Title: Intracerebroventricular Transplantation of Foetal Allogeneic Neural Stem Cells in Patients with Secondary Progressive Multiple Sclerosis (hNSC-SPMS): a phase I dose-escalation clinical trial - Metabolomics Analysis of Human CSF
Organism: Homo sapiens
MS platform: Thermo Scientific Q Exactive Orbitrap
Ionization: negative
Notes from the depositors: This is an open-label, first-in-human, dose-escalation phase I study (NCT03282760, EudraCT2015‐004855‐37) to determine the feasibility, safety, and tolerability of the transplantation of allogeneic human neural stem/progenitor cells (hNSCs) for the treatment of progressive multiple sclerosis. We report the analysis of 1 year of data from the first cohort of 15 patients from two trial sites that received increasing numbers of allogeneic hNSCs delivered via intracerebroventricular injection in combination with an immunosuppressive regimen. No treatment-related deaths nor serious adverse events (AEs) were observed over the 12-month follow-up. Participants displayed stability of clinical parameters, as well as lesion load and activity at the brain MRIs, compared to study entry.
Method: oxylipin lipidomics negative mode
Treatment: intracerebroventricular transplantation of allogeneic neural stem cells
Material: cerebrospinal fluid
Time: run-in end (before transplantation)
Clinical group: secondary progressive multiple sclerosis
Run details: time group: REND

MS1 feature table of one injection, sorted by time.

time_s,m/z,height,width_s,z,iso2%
46,496.615,5.8e4,3,-,-
46,224.979,5.7e4,3,-,-
46,143.070,5.0e4,2,-,-
47,157.862,2.6e5,3,-,-
47,154.868,2.6e5,3,-,-
47,161.841,1.7e5,5,-,-
47,264.781,1.6e5,5,-,-
47,151.873,1.2e5,2,-,-
47,259.895,6.7e4,4,-,-
47,310.903,6.3e4,4,-,-
47,168.023,5.8e4,3,-,-
47,177.836,5.8e4,2,-,-
47,529.702,4.5e4,3,-,-
47,494.618,4.1e4,3,-,-
47,196.096,2.9e5,2,-,-
47,167.833,2.8e5,7,-,-
47,262.784,2.6e5,5,-,-
47,166.835,1.7e5,5,-,-
47,200.099,1.6e5,2,-,-
47,523.711,9.0e4,4,-,-
47,252.951,8.9e4,4,-,-
47,114.933,8.7e4,5,-,-
47,259.022,8.3e4,5,-,-
47,322.740,7.9e4,4,-,-
47,302.768,7.7e4,5,-,-
47,644.688,6.6e4,3,-,-
47,226.816,6.3e4,5,-,-
47,178.833,6.3e4,3,-,-
47,266.778,5.6e4,3,-,-
47,552.577,5.3e4,1,-,-
47,211.001,5.3e4,2,-,-
47,224.996,4.9e4,4,-,-
47,212.020,4.7e4,5,-,-
47,581.670,4.6e4,3,-,-
47,108.901,4.2e4,4,-,-
47,440.654,4.0e4,3,-,-
47,592.539,3.8e4,3,-,-
47,195.523,2.7e5,3,-,-
47,175.839,1.8e5,3,-,-
47,173.842,1.7e5,3,-,-
47,199.508,1.6e5,3,-,-
47,290.088,1.1e5,4,-,-
47,525.708,1.1e5,4,-,-
47,584.732,7.9e4,4,-,-
47,585.664,6.7e4,3,-,-
47,398.695,6.3e4,3,-,-
47,182.949,5.9e4,3,-,-
47,118.926,5.5e4,5,-,-
47,224.819,4.9e4,3,-,-
47,333.059,4.8e4,4,-,-
47,159.844,4.0e4,3,-,-
48,195.526,2.2e5,3,-,-
48,260.787,1.6e5,5,-,-
48,199.511,1.2e5,4,-,-
48,168.831,1.1e5,6,-,-
48,527.705,1.0e5,3,-,-
48,583.667,9.5e4,3,-,-
48,466.818,7.8e4,4,-,-
48,465.752,7.5e4,4,-,-
48,524.777,6.6e4,3,-,-
48,586.730,6.6e4,3,-,-
48,502.088,6.2e4,4,-,-
48,274.105,6.0e4,5,-,-
48,319.879,6.0e4,4,-,-
48,528.771,5.9e4,4,-,-
48,426.820,5.7e4,4,-,-
48,380.698,5.4e4,2,-,-
48,340.712,5.4e4,4,-,-
48,700.650,5.1e4,2,-,-
48,187.072,4.9e4,3,-,-
48,702.648,4.7e4,2,-,-
48,186.977,4.4e4,2,-,-
48,328.919,1.7e5,5,-,-
48,148.863,1.4e5,5,-,-
48,408.859,1.3e5,4,-,-
48,350.901,1.1e5,4,-,-
48,468.815,1.0e5,4,-,-
48,526.773,9.6e4,4,-,-
48,280.911,8.6e4,6,-,-
48,320.743,8.0e4,5,-,-
48,388.874,7.8e4,4,-,-
48,455.781,7.8e4,4,-,-
48,467.750,7.0e4,3,-,-
48,642.691,6.2e4,3,-,-
48,373.817,5.7e4,4,-,-
48,184.904,5.2e4,9,-,-
48,469.746,5.1e4,3,-,-
48,453.784,5.0e4,4,-,-
48,424.016,4.9e4,3,-,-
48,722.147,4.6e4,3,-,-
48,140.011,4.4e4,4,-,-
48,149.934,4.1e4,4,-,-
48,156.966,3.9e4,3,-,-
48,457.778,3.3e4,3,-,-
48,330.801,3.0e4,4,-,-
48,147.937,1.3e5,5,-,-
48,386.878,7.8e4,4,-,-
48,395.825,7.2e4,5,-,-
48,297.918,6.9e4,4,-,-
48,293.877,6.8e4,3,-,-
48,107.906,5.4e4,3,-,-
48,470.812,4.7e4,3,-,-
48,339.713,4.6e4,3,-,-
48,336.911,4.2e4,4,-,-
48,373.843,4.0e4,3,-,-
48,342.709,3.8e4,2,-,-
48,148.890,3.6e4,2,-,-
48,171.830,3.3e4,3,-,-
48,412.853,3.1e4,3,-,-
48,126.018,3.0e4,3,-,-
48,446.833,3.0e4,3,-,-
48,191.928,3.0e4,3,-,-
49,117.927,1.9e5,6,-,-
49,410.856,1.1e5,4,-,-
49,124.890,9.2e4,13,-,-
49,223.918,6.9e4,9,-,-
49,397.822,6.4e4,5,-,-
49,207.923,6.2e4,12,-,-
49,352.898,6.0e4,4,-,-
49,338.715,5.8e4,4,-,-
49,169.833,4.6e4,2,-,-
49,407.794,4.1e4,3,-,-
49,409.791,4.1e4,3,-,-
49,351.861,2.2e5,5,-,-
49,353.858,1.8e5,5,-,-
49,330.916,1.1e5,5,-,-
49,171.006,1.0e5,17,-,-
49,237.915,1.0e5,10,-,-
49,355.855,6.9e4,4,-,-
49,294.824,6.7e4,3,-,-
49,292.827,6.3e4,5,-,-
49,212.886,6.0e4,3,-,-
49,352.783,5.6e4,4,-,-
49,350.786,5.0e4,3,-,-
49,168.849,4.7e4,3,-,-
49,435.045,4.7e4,3,-,-
49,156.915,3.9e4,4,-,-
49,181.838,1.2e5,5,-,-
49,315.859,1.1e5,6,-,-
49,277.913,9.2e4,9,-,-
49,317.856,8.1e4,6,-,-
49,182.906,7.6e4,9,-,-
49,337.867,7.3e4,6,-,-
49,216.855,5.8e4,1,-,-
49,142.875,5.3e4,4,-,-
49,138.969,5.2e4,6,-,-
49,359.849,4.8e4,9,-,-
49,361.845,4.0e4,3,-,-
49,375.840,2.7e4,1,-,-
49,410.743,2.7e4,2,-,-
49,411.817,2.6e4,2,-,-
50,163.846,1.7e5,3,-,-
50,161.849,1.7e5,3,-,-
50,209.833,1.4e5,4,-,-
50,154.918,1.1e5,7,-,-
50,275.957,9.2e4,6,-,-
50,141.867,7.7e4,5,-,-
50,169.834,4.6e4,1,-,-
50,339.863,4.3e4,5,-,-
50,143.864,4.3e4,4,-,-
50,185.894,3.9e4,3,-,-
50,282.908,3.1e4,4,-,-
50,583.139,3.0e4,3,-,-
50,156.924,2.8e4,13,-,-
50,129.866,1.2e5,6,-,-
50,159.878,1.2e5,4,-,-
50,161.875,6.9e4,3,-,-
50,234.869,6.7e4,4,-,-
50,217.865,6.0e4,3,-,-
50,165.843,5.0e4,3,-,-
50,276.833,4.7e4,2,-,-
50,375.814,4.3e4,5,-,-
50,241.793,3.8e4,3,-,-
50,286.862,3.5e4,2,-,-
50,280.827,3.1e4,3,-,-
50,198.889,3.0e4,3,-,-
50,123.877,6.2e4,5,-,-
50,159.859,5.8e4,5,-,-
50,288.859,3.9e4,2,-,-
50,221.834,3.5e4,3,-,-
50,623.955,3.2e4,3,-,-
50,621.958,3.2e4,2,-,-
50,218.874,3.1e4,2,-,-
50,363.881,3.0e4,2,-,-
50,730.180,2.4e4,3,-,-
51,126.880,5.7e4,3,-,-
51,187.873,4.1e4,2,-,-
51,128.877,4.0e4,2,-,-
51,585.981,3.5e4,3,-,-
51,296.890,3.0e4,2,-,-
51,228.903,2.9e4,2,-,-
51,238.932,2.9e4,2,-,-
51,220.871,2.7e4,2,-,-
51,223.831,2.4e4,2,-,-
51,243.790,2.2e4,2,-,-
51,697.975,2.2e4,2,-,-
51,225.032,2.1e4,2,-,-
51,164.895,1.9e4,2,-,-
51,215.868,5.7e4,2,-,-
51,199.873,5.0e4,2,-,-
